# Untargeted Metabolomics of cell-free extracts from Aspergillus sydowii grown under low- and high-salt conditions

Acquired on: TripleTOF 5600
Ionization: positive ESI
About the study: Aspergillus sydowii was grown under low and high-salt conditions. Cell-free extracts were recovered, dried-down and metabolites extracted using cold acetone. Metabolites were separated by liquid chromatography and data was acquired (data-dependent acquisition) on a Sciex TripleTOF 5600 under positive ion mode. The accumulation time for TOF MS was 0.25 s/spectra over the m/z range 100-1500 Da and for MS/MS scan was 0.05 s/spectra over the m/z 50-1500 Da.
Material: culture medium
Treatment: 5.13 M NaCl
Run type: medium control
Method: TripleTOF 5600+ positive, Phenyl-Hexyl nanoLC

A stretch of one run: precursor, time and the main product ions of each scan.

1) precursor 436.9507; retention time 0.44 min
158.995; 17
203.049; 14
218.932; 38
219.016; 37
240.935; 13
242.947; 12
256.887; 100
256.988; 31
272.855; 14
278.951; 20
279.037; 32
288.954; 14
291.003; 31
294.921; 20
316.912; 21
316.994; 18
376.927; 13
436.944; 17

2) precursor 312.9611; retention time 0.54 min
118.919; 4
136.931; 63
156.933; 11
158.996; 19
180.978; 3
194.972; 4
203.054; 8
216.954; 26
219.018; 7
220.883; 23
224.984; 100
242.995; 9
254.954; 3
254.996; 32
266.893; 6
266.930; 3
267.035; 4
276.976; 3

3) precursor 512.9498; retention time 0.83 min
136.932; 2
155.079; 1
196.951; 12
226.965; 2
256.973; 27
270.988; 2
298.986; 3
316.994; 100
356.845; 1
396.784; 2
396.959; 1
414.972; 17
454.821; 2
455.043; 1

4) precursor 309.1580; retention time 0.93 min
129.067; 4
136.934; 2
155.081; 100
162.983; 3
165.093; 5
189.007; 5
193.160; 5
217.035; 3
220.927; 3
221.087; 4
221.155; 26
250.884; 3
254.871; 4
262.967; 2
272.877; 7
290.936; 3
291.007; 9
291.077; 4

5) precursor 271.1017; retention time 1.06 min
118.921; 6
136.931; 77
137.061; 4
178.996; 5
181.036; 7
183.049; 28
189.013; 7
196.950; 5
201.064; 7
207.026; 4
213.018; 4
224.983; 100
225.052; 9
229.093; 30
229.216; 26
242.994; 11
252.979; 39
271.104; 55

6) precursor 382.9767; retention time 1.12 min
136.931; 11
203.052; 63
226.966; 8
228.978; 15
234.907; 15
238.929; 5
254.995; 5
266.958; 17
279.004; 5
284.969; 15
285.005; 15
291.005; 100
294.876; 12
294.991; 7
309.017; 12
323.795; 5
324.955; 5
336.991; 6

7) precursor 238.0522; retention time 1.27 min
116.963; 20
126.057; 10
127.996; 10
131.949; 18
133.965; 13
145.964; 12
146.001; 59
146.973; 66
148.020; 19
163.992; 10
176.986; 31
191.950; 10
192.007; 100
192.037; 11
192.101; 15
193.157; 10
196.970; 20
220.099; 9

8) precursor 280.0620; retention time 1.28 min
131.952; 6
149.023; 100
150.026; 100
158.974; 37
159.944; 10
160.990; 26
175.976; 11
187.983; 7
188.016; 52
188.985; 91
190.029; 15
192.005; 8
197.959; 7
206.091; 17
218.995; 10
234.020; 91
234.051; 10
239.030; 14

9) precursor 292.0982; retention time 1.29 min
145.970; 11
158.006; 9
158.974; 39
159.982; 7
160.953; 7
160.990; 18
175.978; 24
188.013; 34
188.984; 80
189.996; 10
190.029; 15
203.988; 7
204.012; 11
219.000; 11
234.017; 100
234.047; 7
245.877; 26
250.882; 41

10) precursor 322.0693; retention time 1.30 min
146.975; 5
158.974; 28
159.946; 7
159.979; 4
160.946; 3
160.990; 16
162.002; 3
175.980; 15
188.012; 35
188.985; 73
189.998; 6
190.029; 12
192.006; 4
218.995; 11
230.030; 4
234.020; 100
234.905; 9
276.015; 8

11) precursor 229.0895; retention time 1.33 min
118.920; 5
136.931; 100
140.960; 4
141.962; 6
151.038; 5
153.002; 7
159.957; 5
173.136; 5
181.034; 18
182.970; 62
183.049; 72
187.987; 19
200.981; 5
201.061; 16
211.071; 6
211.134; 7
212.062; 5
229.090; 64

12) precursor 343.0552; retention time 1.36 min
101.022; 13
155.082; 14
209.003; 14
211.015; 15
237.225; 13
239.035; 43
244.948; 13
245.084; 12
254.958; 28
255.010; 85
255.082; 14
281.051; 70
296.889; 14
297.023; 100
297.068; 21
297.088; 12
306.981; 11
324.855; 12

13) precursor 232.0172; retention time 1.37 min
116.947; 7
134.958; 9
140.957; 8
143.962; 21
144.943; 8
144.980; 61
156.979; 20
158.955; 14
162.956; 22
172.987; 13
173.974; 6
174.017; 13
185.979; 9
186.013; 22
186.990; 64
190.986; 100
215.150; 7
232.021; 24

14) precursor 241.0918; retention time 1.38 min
102.128; 100
136.930; 33
143.082; 7
153.005; 4
153.127; 6
170.911; 5
181.030; 8
183.051; 28
194.972; 28
195.041; 10
196.932; 4
198.944; 6
199.075; 5
201.057; 5
207.033; 4
212.923; 5
223.067; 7
241.092; 45

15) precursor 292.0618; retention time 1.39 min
158.000; 6
158.975; 31
160.957; 8
160.991; 13
172.992; 7
175.973; 6
186.009; 6
188.014; 38
188.985; 73
189.990; 6
190.027; 7
204.007; 15
218.998; 15
232.869; 11
234.020; 100
245.870; 6
245.885; 10
250.882; 19

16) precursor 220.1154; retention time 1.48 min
84.963; 2
90.056; 2
131.953; 2
132.102; 2
173.014; 5
173.962; 2
174.016; 10
174.123; 4
175.975; 2
184.099; 4
192.086; 2
202.069; 2
202.104; 7
204.149; 4
205.159; 100
220.118; 44

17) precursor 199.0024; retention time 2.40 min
69.072; 22
70.066; 3
71.051; 5
111.041; 12
111.117; 100
121.076; 3
125.071; 11
136.930; 3
140.962; 3
153.102; 41
154.924; 3
157.059; 4
157.976; 7
163.085; 9
171.079; 4
171.113; 5
181.054; 3
181.097; 50

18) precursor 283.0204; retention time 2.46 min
114.963; 23
136.059; 24
136.930; 100
150.079; 26
151.079; 33
171.026; 27
176.972; 21
185.095; 54
190.986; 22
194.974; 51
223.067; 22
224.983; 96
227.087; 21
236.986; 29
237.072; 27
265.059; 20
265.179; 30
267.012; 34

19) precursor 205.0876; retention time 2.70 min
114.987; 10
128.951; 11
131.002; 14
140.986; 8
141.066; 11
141.960; 10
145.964; 6
146.968; 9
146.997; 12
149.023; 100
149.132; 13
158.973; 69
159.004; 14
159.033; 34
159.139; 21
159.975; 38
163.016; 9
186.994; 19

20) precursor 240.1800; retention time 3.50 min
133.086; 6
155.084; 5
163.904; 4
170.909; 4
177.114; 4
180.039; 6
180.904; 4
182.055; 12
187.061; 4
193.928; 42
194.049; 14
195.125; 100
198.910; 4
198.943; 4
200.065; 4
221.932; 4
222.040; 4
222.084; 9

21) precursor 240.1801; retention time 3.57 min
133.087; 6
152.906; 3
163.906; 5
175.923; 4
177.113; 3
180.037; 5
182.053; 8
193.912; 8
193.932; 27
194.008; 3
194.050; 10
195.124; 100
196.074; 5
198.083; 6
198.910; 4
198.973; 3
211.931; 3
222.084; 4

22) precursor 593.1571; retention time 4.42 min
73.049; 3
147.065; 4
221.085; 12
266.965; 1
267.004; 30
268.988; 2
281.052; 20
326.959; 2
341.014; 4
355.072; 100
400.991; 7
415.043; 5

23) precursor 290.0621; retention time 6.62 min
156.979; 49
167.899; 28
169.907; 37
173.978; 29
181.095; 40
185.904; 59
186.014; 30
186.990; 70
190.987; 42
197.902; 52
197.937; 63
201.995; 43
202.015; 30
232.023; 100
243.947; 38
243.978; 53
245.095; 63
271.883; 24

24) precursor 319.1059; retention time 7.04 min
84.960; 7
143.002; 9
157.054; 7
173.012; 100
189.001; 10
191.025; 9
207.071; 30
226.950; 9
231.024; 10
231.058; 8
254.872; 11
259.246; 18
261.073; 11
272.889; 10
273.069; 8
273.097; 14
282.921; 10
301.142; 8

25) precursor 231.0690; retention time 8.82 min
72.083; 100
84.960; 17
126.955; 10
129.055; 12
132.102; 21
140.993; 10
143.003; 22
143.141; 9
143.957; 29
160.953; 10
161.958; 8
171.107; 16
173.013; 97
184.985; 19
185.048; 9
185.162; 22
188.986; 11
189.986; 41

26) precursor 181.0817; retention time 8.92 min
59.051; 7
61.030; 7
88.956; 10
89.062; 14
98.976; 100
108.034; 10
123.031; 8
135.056; 22
135.093; 9
136.933; 16
137.054; 13
138.044; 10
139.966; 9
140.002; 80
152.059; 31
157.015; 12
161.067; 7
163.154; 14

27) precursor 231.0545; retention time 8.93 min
72.084; 29
84.961; 24
127.023; 3
128.949; 4
132.101; 6
143.002; 21
143.106; 4
160.953; 7
171.110; 4
173.012; 100
184.994; 5
185.042; 8
185.072; 6
185.163; 7
188.980; 6
189.990; 8
203.054; 3
213.070; 3

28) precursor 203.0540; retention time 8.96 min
86.994; 5
98.976; 11
115.113; 3
129.003; 25
129.070; 5
139.112; 3
143.001; 6
143.957; 3
145.021; 4
147.080; 3
156.963; 3
156.980; 2
157.034; 100
157.058; 4
161.097; 3
175.041; 10
183.049; 3
203.055; 73

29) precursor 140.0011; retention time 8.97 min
84.091; 7
95.980; 6
98.976; 100
116.988; 6
122.029; 6

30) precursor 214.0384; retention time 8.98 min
57.073; 2
84.963; 14
125.984; 4
127.031; 4
137.960; 4
141.001; 14
158.027; 38
165.895; 4
167.995; 4
168.107; 2
172.984; 5
173.013; 100
173.053; 8
183.921; 2
191.021; 10
195.916; 5
196.052; 7
205.030; 1

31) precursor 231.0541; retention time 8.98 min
72.082; 14
84.961; 19
129.059; 2
132.102; 2
143.003; 18
143.956; 4
160.965; 2
161.006; 3
173.012; 100
184.986; 4
185.003; 3
185.165; 3
188.978; 2
189.998; 6
190.047; 2
191.021; 8
214.090; 2
231.051; 3

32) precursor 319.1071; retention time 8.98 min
84.961; 13
143.002; 11
173.013; 100
184.890; 15
185.011; 5
191.026; 5
203.051; 3
207.067; 8
214.904; 3
227.064; 5
230.998; 10
231.049; 3
259.234; 10
272.933; 6
273.046; 4
283.048; 5
301.139; 3
314.913; 5

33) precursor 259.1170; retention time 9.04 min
126.094; 2
129.057; 1
140.967; 1
143.121; 2
169.002; 1
170.995; 2
171.052; 2
171.113; 100
171.173; 1
175.117; 3
185.118; 4
189.128; 21
203.142; 1
212.857; 1
213.034; 2
213.046; 1
241.072; 1
259.117; 77

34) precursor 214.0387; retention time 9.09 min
57.075; 3
77.043; 5
84.960; 25
125.978; 2
137.965; 5
141.005; 29
144.983; 4
155.984; 3
158.027; 43
167.911; 5
170.069; 4
172.042; 4
173.012; 100
191.025; 4
195.918; 6
196.030; 4
196.175; 6

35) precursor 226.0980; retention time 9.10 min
123.008; 12
127.022; 12
138.040; 17
138.991; 17
139.962; 17
140.998; 22
141.962; 17
143.957; 96
179.945; 15
180.068; 15
182.072; 100
184.887; 20
184.982; 15
184.992; 53
185.044; 77
198.076; 21
208.100; 45
210.023; 52

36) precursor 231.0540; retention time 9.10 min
72.083; 100
72.097; 13
84.960; 23
125.136; 16
129.052; 34
132.101; 17
139.961; 23
142.993; 12
143.953; 65
173.015; 94
185.162; 40
188.989; 27
189.991; 7
202.971; 32
213.084; 29

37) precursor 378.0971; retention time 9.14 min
169.970; 56
183.946; 48
185.959; 100
197.968; 32
201.986; 32
202.001; 32
211.974; 37
214.997; 44
226.025; 99
228.019; 31
230.017; 50
230.036; 54
256.009; 81
260.000; 33
312.101; 36
332.063; 83
337.070; 37
369.211; 39

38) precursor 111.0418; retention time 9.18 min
55.057; 10
55.067; 4
69.075; 34
90.028; 7
93.071; 7
111.044; 100

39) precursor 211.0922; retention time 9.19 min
124.969; 12
136.940; 14
137.970; 16
138.045; 25
141.028; 22
141.101; 25
152.986; 19
158.997; 30
163.038; 13
164.977; 16
165.023; 12
169.061; 19
170.995; 14
174.876; 12
175.142; 14
182.071; 100
193.124; 21
193.159; 15

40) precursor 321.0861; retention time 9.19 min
110.971; 2
140.988; 2
175.001; 3
187.029; 2
189.040; 2
189.047; 2
201.009; 11
229.065; 2
232.994; 5
233.085; 5
274.203; 3
274.999; 5
275.080; 100
279.125; 4
293.090; 6
293.107; 2
303.130; 8
321.087; 86

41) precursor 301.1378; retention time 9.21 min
84.961; 7
127.004; 5
136.931; 6
209.064; 14
212.979; 8
213.033; 8
213.214; 5
224.983; 6
227.065; 6
253.980; 5
254.869; 5
254.995; 7
255.065; 100
255.117; 6
273.076; 24
283.064; 12
285.051; 20
301.137; 92

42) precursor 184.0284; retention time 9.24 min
84.960; 34
98.971; 2
98.978; 4
105.032; 8
125.982; 6
125.989; 4
138.967; 7
139.973; 3
141.960; 6
142.937; 2
142.962; 10
143.002; 100
143.032; 5
155.046; 4
156.050; 5
156.963; 5
161.011; 2
165.902; 7

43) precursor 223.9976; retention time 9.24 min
132.004; 7
136.076; 5
136.931; 55
138.974; 11
150.025; 7
153.003; 7
177.006; 7
177.957; 33
178.059; 16
178.085; 6
181.033; 21
182.964; 29
183.049; 75
188.015; 8
201.059; 24
207.079; 6
208.034; 100
211.052; 8

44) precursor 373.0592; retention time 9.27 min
73.048; 5
75.045; 1
196.952; 1
266.999; 9
268.000; 6
268.996; 47
270.976; 2
281.052; 1
283.047; 3
287.007; 2
341.034; 1
355.071; 4
356.071; 1
357.069; 100
373.059; 22

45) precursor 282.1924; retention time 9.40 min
162.981; 78
188.019; 28
188.979; 28
193.005; 38
193.930; 57
194.911; 48
208.026; 39
213.861; 40
220.051; 30
223.940; 31
236.084; 31
236.946; 52
240.095; 42
240.945; 48
263.895; 89
264.129; 44
266.023; 100
282.195; 57

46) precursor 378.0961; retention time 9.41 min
143.946; 18
155.952; 23
169.964; 33
177.991; 30
181.965; 26
185.960; 45
201.994; 46
215.967; 42
224.014; 17
226.038; 30
228.007; 45
230.020; 27
239.970; 21
242.027; 28
256.007; 100
256.044; 15
304.019; 33
332.059; 42

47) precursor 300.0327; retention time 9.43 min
184.860; 15
189.123; 12
195.912; 21
209.955; 12
212.854; 15
219.125; 55
235.957; 13
241.992; 12
253.951; 13
253.989; 20
254.022; 21
259.115; 33
268.021; 16
282.060; 33
282.119; 12
282.176; 12
282.194; 11
284.051; 100

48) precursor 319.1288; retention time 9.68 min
157.046; 30
160.985; 20
173.012; 92
188.014; 25
207.072; 80
213.084; 20
231.010; 51
254.866; 83
255.064; 25
255.087; 41
259.119; 70
259.248; 70
273.057; 26
273.084; 48
278.035; 30
283.092; 30
301.085; 28
301.133; 100

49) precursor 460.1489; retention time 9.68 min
130.158; 18
157.971; 4
185.969; 17
215.969; 9
282.038; 11
284.042; 67
297.064; 33
310.070; 22
338.049; 50
338.083; 23
356.080; 6
386.074; 100

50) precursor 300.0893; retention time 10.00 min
136.062; 100
137.062; 12
147.031; 4
165.901; 6
189.129; 9
195.948; 5
202.104; 12
209.959; 4
211.944; 4
212.855; 4
239.152; 38
254.018; 4
258.243; 4
259.115; 9
267.903; 4
268.021; 5
282.055; 13
284.050; 72

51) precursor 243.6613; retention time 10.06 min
57.073; 9
81.071; 5
85.065; 13
123.078; 7
123.117; 27
124.120; 9
143.094; 72
165.108; 18
169.096; 16
170.099; 6
173.123; 13
184.169; 7
187.114; 4
193.139; 100
202.107; 9
215.152; 20
227.139; 33
228.141; 16

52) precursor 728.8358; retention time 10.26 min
189.086; 100
190.096; 12
201.083; 10
442.197; 15
506.225; 22
506.729; 10
548.779; 18
562.766; 17
578.252; 14
612.290; 11
620.801; 16
626.278; 10
634.803; 15
635.293; 12
635.306; 10
656.820; 18
657.309; 16
657.343; 15

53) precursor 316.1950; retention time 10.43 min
87.046; 36
116.068; 17
131.069; 15
157.094; 5
171.151; 28
173.127; 21
175.097; 73
199.145; 30
199.178; 8
201.122; 8
224.067; 5
227.169; 5
227.182; 9
228.134; 6
228.148; 5
263.151; 100
270.002; 5
298.186; 7

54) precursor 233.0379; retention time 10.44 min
89.063; 9
113.966; 9
128.950; 62
131.956; 11
140.988; 51
141.959; 64
143.000; 16
145.956; 10
146.003; 23
146.973; 13
148.019; 10
158.970; 24
171.968; 20
186.996; 100
187.027; 21
192.014; 13
215.027; 12
215.147; 11

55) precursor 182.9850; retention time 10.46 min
80.995; 6
97.970; 15
98.986; 10
105.035; 11
109.024; 4
127.015; 13
127.044; 3
137.061; 4
137.965; 11
138.970; 7
141.931; 4
141.958; 100
153.000; 3
155.046; 17
155.070; 4
155.118; 4
165.054; 4
165.086; 6

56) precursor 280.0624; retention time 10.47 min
143.984; 7
149.023; 100
150.026; 92
158.975; 31
160.964; 6
160.990; 16
175.976; 14
188.012; 37
188.985; 62
190.029; 15
192.004; 8
205.089; 9
206.091; 20
218.992; 8
222.160; 8
234.019; 82
234.052; 6
265.022; 5

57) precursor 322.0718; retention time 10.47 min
146.973; 7
158.973; 24
160.018; 5
160.955; 8
160.988; 11
175.978; 12
188.012; 22
188.983; 78
189.993; 12
190.030; 11
192.009; 9
218.994; 22
234.015; 100
234.066; 13
252.034; 7
276.105; 4
304.127; 5
304.144; 35

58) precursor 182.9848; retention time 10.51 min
80.993; 5
97.970; 25
98.988; 8
105.033; 14
126.948; 4
127.016; 14
137.058; 9
137.963; 16
138.971; 8
140.962; 4
141.936; 8
141.959; 100
152.995; 5
155.047; 23
155.067; 6
155.117; 10
165.056; 5
165.091; 7

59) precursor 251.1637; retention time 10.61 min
101.060; 6
121.028; 19
139.039; 100
145.050; 10
149.023; 30
163.111; 5
175.004; 6
177.054; 17
177.093; 7
177.107; 6
193.136; 11
195.095; 8
204.990; 8
205.043; 44
205.098; 80
233.133; 24
233.187; 11
251.161; 45

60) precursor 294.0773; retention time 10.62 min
158.973; 90
159.944; 24
160.995; 15
172.993; 8
175.974; 23
188.013; 40
188.025; 10
188.983; 19
202.032; 14
205.094; 25
205.989; 39
206.031; 20
206.101; 100
235.015; 10
248.034; 24
249.097; 10
252.971; 10
276.007; 13
